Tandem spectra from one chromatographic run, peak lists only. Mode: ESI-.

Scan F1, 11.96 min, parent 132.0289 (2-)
(132.0290 288)
(129.4648 50)
(121.8914 96)
(121.8728 224)
(121.8546 203)
(121.8428 142)
(121.8296 227)
(121.8047 81)
(121.7806 44)
(115.0028 220)
(114.0192 49)
(111.5899 51)
(110.9914 124)
(93.7285 52)
(88.0393 1000)
(78.0050 136)
(77.9946 234)
(77.9859 177)
(77.9798 110)
(77.9732 219)
(77.9606 104)
(77.9483 57)
(74.3029 46)
(74.2983 75)
(72.0080 44)
(71.0128 159)

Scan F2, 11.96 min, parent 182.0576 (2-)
(182.0574 73)
(121.8591 47)
(121.8463 63)
(96.9685 50)
(78.9580 1000)
(77.9939 57)
(77.9836 48)
(77.9705 51)

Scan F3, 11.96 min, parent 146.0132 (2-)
(128.0342 451)
(102.0549 1000)

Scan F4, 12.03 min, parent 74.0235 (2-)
(84.1808 23)
(78.0085 39)
(77.9997 68)
(77.9935 92)
(77.9892 48)
(77.9834 78)
(77.9785 33)
(77.9754 31)
(77.9707 117)
(77.9662 26)
(77.9585 34)
(74.0237 1000)
(61.7651 21)
(58.5941 20)
(52.7952 16)

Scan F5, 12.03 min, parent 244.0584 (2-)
(213.8264 482)
(183.0694 264)
(164.7806 172)
(121.8912 469)
(121.8703 1000)
(121.8484 917)
(121.8373 390)
(121.8226 954)
(121.8043 342)
(121.7949 281)
(117.7027 157)
(110.7463 304)
(110.7382 482)
(99.7239 195)
(96.9682 537)
(95.2102 176)
(93.7230 175)
(92.4335 167)
(86.3204 165)
(84.5758 166)
(79.6066 152)
(78.9579 652)
(78.0247 164)
(78.0016 359)
(77.9958 311)
(77.9904 738)
(77.9849 169)
(77.9794 358)
(77.9710 808)
(77.9654 308)
(77.9571 472)
(77.9431 158)
(76.7537 175)
(60.9918 213)
(54.1714 141)

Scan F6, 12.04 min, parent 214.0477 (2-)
(214.0482 1000)
(182.5308 73)
(178.9080 49)
(176.3683 44)
(171.8542 44)
(152.9954 240)
(152.1725 60)
(140.0110 796)
(128.8010 76)
(128.7916 66)
(121.8930 91)
(121.8705 291)
(121.8604 79)
(121.8559 83)
(121.8446 251)
(121.8261 296)
(121.8065 68)
(110.4272 49)
(110.4192 103)
(104.9326 55)
(100.0380 51)
(78.9579 907)
(78.0071 89)
(77.9943 271)
(77.9903 81)
(77.9829 250)
(77.9731 245)
(77.9676 80)
(77.9627 51)
(77.9587 80)
(77.9483 56)
(74.5058 50)
(65.7114 61)

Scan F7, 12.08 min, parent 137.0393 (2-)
(137.0397 328)
(121.8695 65)
(121.8474 67)
(121.8313 62)
(119.0287 52)
(119.0157 281)
(111.1280 41)
(92.0464 1000)
(77.9927 45)
(77.9729 67)
(74.0228 190)

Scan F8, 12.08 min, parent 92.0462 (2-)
(95.7871 218)
(95.7589 136)
(93.9995 305)
(93.7248 137)
(92.0464 1000)
(78.0081 344)
(78.0019 182)
(77.9973 515)
(77.9919 224)
(77.9860 359)
(77.9727 847)
(77.9641 269)
(77.9592 290)
(77.9500 218)
(75.9892 347)
(65.2155 134)

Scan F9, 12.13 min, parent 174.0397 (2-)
(183.3027 125)
(174.0397 395)
(130.0501 336)
(121.8930 152)
(121.8743 451)
(121.8621 284)
(121.8546 159)
(121.8453 155)
(121.8393 176)
(121.8367 182)
(121.8312 395)
(121.8188 167)
(121.8075 163)
(115.0023 110)
(114.0187 170)
(110.8932 157)
(110.8829 133)
(110.8743 99)
(110.8600 100)
(93.7228 93)
(88.0393 1000)
(78.0133 102)
(78.0089 123)
(78.0044 161)
(77.9949 504)
(77.9893 168)
(77.9852 250)
(77.9773 156)
(77.9726 445)
(77.9657 128)
(77.9605 222)
(77.9469 97)
(77.9405 100)
(59.4615 82)
(59.0127 138)
(58.0287 327)

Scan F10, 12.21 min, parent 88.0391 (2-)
(99.2621 58)
(93.7210 61)
(88.0393 1000)
(78.0079 112)
(77.9996 106)
(77.9951 292)
(77.9896 82)
(77.9866 94)
(77.9814 208)
(77.9705 360)
(77.9597 131)
(77.9488 79)
(77.9372 64)
(72.5033 55)
(70.9222 49)

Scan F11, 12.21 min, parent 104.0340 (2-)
(121.8991 118)
(121.8898 126)
(121.8744 411)
(121.8578 125)
(121.8490 579)
(121.8383 124)
(121.8269 498)
(121.8057 134)
(110.8938 105)
(110.8848 250)
(104.0340 290)
(91.0998 80)
(78.0092 94)
(78.0046 176)
(77.9967 391)
(77.9912 122)
(77.9883 149)
(77.9832 356)
(77.9783 142)
(77.9722 511)
(77.9614 138)
(77.9040 75)
(74.2303 73)
(74.1058 68)
(74.0237 1000)
(72.0080 500)
(65.4778 70)
(63.1732 82)
(55.3602 90)

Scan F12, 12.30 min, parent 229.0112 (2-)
(229.0116 127)
(213.4055 43)
(211.0012 286)
(138.9793 149)
(121.8742 101)
(121.8625 42)
(121.8521 118)
(121.8415 41)
(121.8249 111)
(96.9685 196)
(78.9580 1000)
(77.9980 46)
(77.9927 94)
(77.9869 42)
(77.9816 62)
(77.9734 101)
(77.9681 40)
(77.9598 52)

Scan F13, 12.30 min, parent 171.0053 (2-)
(171.0071 80)
(121.8686 114)
(121.8527 104)
(121.8315 81)
(121.8209 46)
(121.8096 41)
(110.5091 46)
(96.9679 58)
(96.9592 125)
(78.9580 1000)
(78.0053 46)
(77.9971 76)
(77.9918 66)
(77.9833 101)
(77.9720 114)
(77.9617 50)

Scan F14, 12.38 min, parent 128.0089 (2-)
(128.0088 229)
(121.9194 143)
(121.8753 814)
(121.8587 214)
(121.8482 1000)
(121.8361 165)
(121.8286 786)
(121.8063 259)
(121.7843 156)
(112.7418 132)
(110.8809 186)
(110.8710 208)
(96.1154 130)
(81.5845 143)
(78.0064 400)
(77.9987 446)
(77.9931 387)
(77.9892 151)
(77.9845 711)
(77.9740 674)
(77.9632 217)
(77.9518 173)
(77.9470 138)
(73.7366 134)
(61.3838 145)

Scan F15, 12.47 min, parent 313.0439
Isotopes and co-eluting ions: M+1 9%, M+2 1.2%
(313.0443 391)
(138.9791 202)
(101.0344 45)
(96.9685 1000)
(78.9580 720)

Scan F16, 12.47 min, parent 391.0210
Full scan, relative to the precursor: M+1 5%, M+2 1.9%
(391.0222 343)
(373.0110 360)
(355.0010 300)
(336.9896 117)
(318.9791 195)
(290.9843 81)
(257.0232 109)
(174.9466 200)
(156.9355 266)
(121.8844 42)
(121.8653 101)
(121.8461 121)
(96.9684 67)
(78.9580 1000)
(78.0061 41)
(78.0002 58)
(77.9901 89)
(77.9805 66)
(77.9726 41)
(77.9670 46)
(77.9595 42)

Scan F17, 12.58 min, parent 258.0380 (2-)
(258.0382 111)
(171.0057 1000)
(121.8747 83)
(121.8530 95)
(121.8259 86)
(78.9580 580)
(77.9976 52)
(77.9916 50)
(77.9728 81)

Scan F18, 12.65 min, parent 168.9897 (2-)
(121.8721 98)
(121.8475 153)
(121.8288 88)
(121.8110 41)
(96.9685 1000)
(78.9579 670)
(78.0039 54)
(77.9913 83)
(77.9845 71)
(77.9690 76)
(77.9596 47)

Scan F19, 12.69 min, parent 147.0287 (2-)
(129.1825 104)
(129.1676 100)
(129.1556 128)
(129.0183 1000)
(121.8938 147)
(121.8826 328)
(121.8743 215)
(121.8623 461)
(121.8430 580)
(121.8282 439)
(121.8170 252)
(121.8022 189)
(110.7387 232)
(110.7305 131)
(103.0389 207)
(101.0230 251)
(95.9940 85)
(85.0283 363)
(78.0063 156)
(78.0003 341)
(77.9961 137)
(77.9903 478)
(77.9848 130)
(77.9803 349)
(77.9725 388)
(77.9669 231)
(77.9592 239)
(57.0335 212)
(54.1475 103)
(53.0694 91)

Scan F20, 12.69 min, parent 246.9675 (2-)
(228.9579 94)
(212.9554 89)
(174.9463 850)
(156.9358 72)
(128.8581 45)
(121.8881 59)
(121.8659 165)
(121.8433 156)
(121.8347 40)
(121.8266 122)
(121.8158 63)
(121.8000 66)
(110.4701 63)
(96.9684 95)
(78.9580 1000)
(78.0044 72)
(77.9933 168)
(77.9816 114)
(77.9765 53)
(77.9675 92)
(77.9588 54)

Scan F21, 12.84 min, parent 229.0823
(229.0824 481)
(213.4066 78)
(213.3836 74)
(211.0713 70)
(185.0926 210)
(182.8945 45)
(138.9793 125)
(129.0561 56)
(121.9369 47)
(121.8953 81)
(121.8849 72)
(121.8668 210)
(121.8479 258)
(121.8257 246)
(121.8015 61)
(115.0023 70)
(114.0550 223)
(113.0711 211)
(110.6391 62)
(110.6302 42)
(96.9685 1000)
(95.9033 43)
(78.9579 505)
(78.0088 45)
(78.0035 109)
(77.9939 195)
(77.9848 121)
(77.9794 63)
(77.9727 195)
(77.9606 111)
(77.9478 44)

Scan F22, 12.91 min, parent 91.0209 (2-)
(93.0003 1000)
(91.0210 109)
(78.0033 88)
(77.9943 113)
(77.9845 48)
(77.9791 92)
(77.9728 52)
(77.9672 116)
(75.9610 80)
(74.9897 805)
(59.9663 154)

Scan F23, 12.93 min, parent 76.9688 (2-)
(94.9795 433)
(76.9689 1000)
(59.9662 32)

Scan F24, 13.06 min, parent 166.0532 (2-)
(184.7723 26)
(182.2502 25)
(166.0536 1000)
(162.0753 25)
(129.2670 35)
(121.9099 30)
(121.8912 39)
(121.8666 173)
(121.8506 105)
(121.8393 130)
(121.8185 113)
(121.7988 60)
(110.8261 48)
(110.8172 34)
(110.8094 32)
(102.4995 26)
(93.7236 31)
(79.9562 556)
(78.0033 81)
(77.9899 109)
(77.9820 104)
(77.9767 45)
(77.9714 97)
(77.9660 42)
(77.9597 30)
(77.9557 39)
(70.8856 27)
(62.1239 24)
(60.7390 28)
(55.8828 26)

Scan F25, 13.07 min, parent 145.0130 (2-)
(128.9598 284)
(121.8914 260)
(121.8682 930)
(121.8424 760)
(121.8247 929)
(121.8045 304)
(110.5697 168)
(110.5604 421)
(108.4127 155)
(101.0227 269)
(95.8379 263)
(94.8015 141)
(93.7230 184)
(78.0046 366)
(77.9930 1000)
(77.9798 535)
(77.9750 294)
(77.9709 843)
(77.9605 330)
(77.9554 150)
(63.7297 127)
(62.1045 122)
(52.6592 122)
(50.6631 133)
(50.5335 138)

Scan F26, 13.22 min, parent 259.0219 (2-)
(259.0238 280)
(253.6357 47)
(241.0115 89)
(224.0409 40)
(212.6926 137)
(203.3188 42)
(183.3862 44)
(171.0049 73)
(138.9789 74)
(129.3969 42)
(121.8934 83)
(121.8736 215)
(121.8608 158)
(121.8530 173)
(121.8357 68)
(121.8274 249)
(121.8133 82)
(121.8028 64)
(110.9504 83)
(110.9409 53)
(110.9192 44)
(101.7353 41)
(96.9685 980)
(93.7243 57)
(78.9580 1000)
(78.0274 42)
(78.0057 116)
(77.9957 212)
(77.9892 111)
(77.9850 124)
(77.9767 73)
(77.9719 204)
(77.9646 58)
(77.9593 63)
(77.9509 55)
(67.1700 53)

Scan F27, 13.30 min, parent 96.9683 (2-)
(96.9685 105)
(78.9580 1000)
(77.9906 58)
(77.9815 71)
(77.9693 82)

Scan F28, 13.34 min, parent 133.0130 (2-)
(151.3076 57)
(133.0135 283)
(121.8858 98)
(121.8707 247)
(121.8599 93)
(121.8451 347)
(121.8228 313)
(121.8146 84)
(121.8026 83)
(121.7942 61)
(121.7820 48)
(115.0026 1000)
(112.2469 51)
(110.9531 125)
(110.9443 67)
(89.0233 98)
(87.2159 49)
(86.3495 48)
(78.0251 57)
(78.0036 157)
(77.9957 94)
(77.9902 218)
(77.9826 163)
(77.9777 84)
(77.9721 185)
(77.9664 141)
(77.9564 102)
(72.9917 217)
(71.0127 755)

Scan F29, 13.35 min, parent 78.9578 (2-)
(99.8072 7)
(96.6672 5)
(93.7231 10)
(78.9580 1000)
(62.9628 8)

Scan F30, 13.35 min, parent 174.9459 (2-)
(174.9466 95)
(121.8655 95)
(121.8491 67)
(121.8385 50)
(121.8278 60)
(121.8166 68)
(78.9580 1000)
(78.0038 46)
(77.9915 94)
(77.9718 58)
(77.9660 57)

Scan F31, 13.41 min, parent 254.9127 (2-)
(254.9131 178)
(236.9025 1000)
(218.8922 59)
(213.2039 43)
(156.9355 406)
(121.8729 65)
(121.8499 100)
(121.8211 64)
(111.0541 42)
(78.9580 359)
(77.9949 80)
(77.9830 69)
(77.9740 48)
(77.9686 50)

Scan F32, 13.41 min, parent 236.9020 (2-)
(236.9025 1000)
(218.8920 112)
(215.0744 24)
(156.9355 96)
(138.9860 37)
(121.8900 22)
(121.8756 25)
(121.8648 42)
(121.8506 59)
(121.8308 34)
(121.8200 37)
(110.7875 30)
(78.9580 513)
(78.0047 30)
(77.9974 24)
(77.9920 51)
(77.9847 27)
(77.9795 25)
(77.9690 54)
(77.9596 27)

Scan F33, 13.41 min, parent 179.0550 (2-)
(182.5562 116)
(179.0555 1000)
(167.7433 102)
(161.0449 685)
(152.1830 89)
(141.0187 136)
(128.8128 120)
(128.8024 110)
(121.8924 155)
(121.8766 179)
(121.8663 350)
(121.8586 150)
(121.8503 490)
(121.8396 162)
(121.8296 328)
(121.8189 138)
(121.7984 98)
(117.0186 129)
(110.4317 166)
(99.0072 142)
(93.7287 111)
(93.0986 91)
(87.0074 610)
(85.0284 134)
(78.9053 87)
(78.0073 149)
(77.9994 277)
(77.9944 467)
(77.9860 253)
(77.9806 263)
(77.9748 167)
(77.9698 427)
(77.9597 239)
(73.4800 94)
(71.0125 166)
(59.0128 88)

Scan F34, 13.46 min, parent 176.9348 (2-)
(176.9351 280)
(158.9245 279)
(121.8480 48)
(78.9580 1000)

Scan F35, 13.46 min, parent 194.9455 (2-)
(176.9352 123)
(158.9246 47)
(121.8513 70)
(96.9685 1000)
(80.9640 66)
(78.9580 624)
(77.9953 65)
(77.9826 51)
(77.9723 65)

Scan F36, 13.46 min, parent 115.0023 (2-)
(128.8931 249)
(121.8893 401)
(121.8651 1000)
(121.8510 534)
(121.8401 558)
(121.8208 973)
(121.8013 313)
(112.6810 175)
(111.4342 196)
(110.5034 430)
(95.7878 318)
(92.9802 193)
(91.2251 163)
(82.6687 187)
(78.0024 404)
(77.9953 610)
(77.9898 334)
(77.9825 658)
(77.9725 620)
(77.9671 572)
(77.9570 496)
(77.9467 239)
(71.0128 945)
(60.3580 166)
(54.1598 184)

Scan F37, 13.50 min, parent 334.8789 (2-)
(334.8802 132)
(316.8701 113)
(298.8586 86)
(254.9132 282)
(236.9025 1000)
(218.8926 108)
(211.4489 106)
(183.3598 43)
(156.9358 68)
(121.8852 50)
(121.8675 156)
(121.8496 77)
(121.8385 111)
(121.8271 89)
(121.8159 85)
(121.8033 42)
(110.9300 47)
(110.9193 56)
(78.9580 426)
(78.0021 77)
(77.9934 92)
(77.9878 71)
(77.9786 95)
(77.9670 136)
(77.9562 52)

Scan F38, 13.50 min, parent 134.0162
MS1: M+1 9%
(134.0172 256)
(129.0082 246)
(121.8894 216)
(121.8677 780)
(121.8453 860)
(121.8345 417)
(116.0058 1000)
(95.8784 175)
(90.9318 139)
(78.0250 167)
(78.0134 175)
(78.0014 456)
(77.9905 898)
(77.9853 146)
(77.9788 518)
(77.9701 634)
(77.9647 324)
(77.9561 343)
(77.9469 146)
(72.9914 149)
(72.0161 412)
(71.0128 216)

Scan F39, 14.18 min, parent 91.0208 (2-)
(93.0002 1000)
(91.0208 123)
(78.0061 58)
(77.9986 55)
(77.9931 83)
(77.9860 89)
(77.9754 49)
(77.9699 78)
(77.9602 51)
(75.9612 60)
(74.9897 740)
(59.9661 136)

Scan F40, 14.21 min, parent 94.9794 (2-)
(94.9795 563)
(76.9689 1000)

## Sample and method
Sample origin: Mus musculus
Acquired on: Thermo Q Exactive HF hybrid Orbitrap
Material: cultured cells
Treatment: DRP-104 (sirpiglenastat, DON pro-drug)
This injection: chromatography: HILIC; SeQuant ZIC- pHILIC (150 x 2.1mm, 5um)
Title: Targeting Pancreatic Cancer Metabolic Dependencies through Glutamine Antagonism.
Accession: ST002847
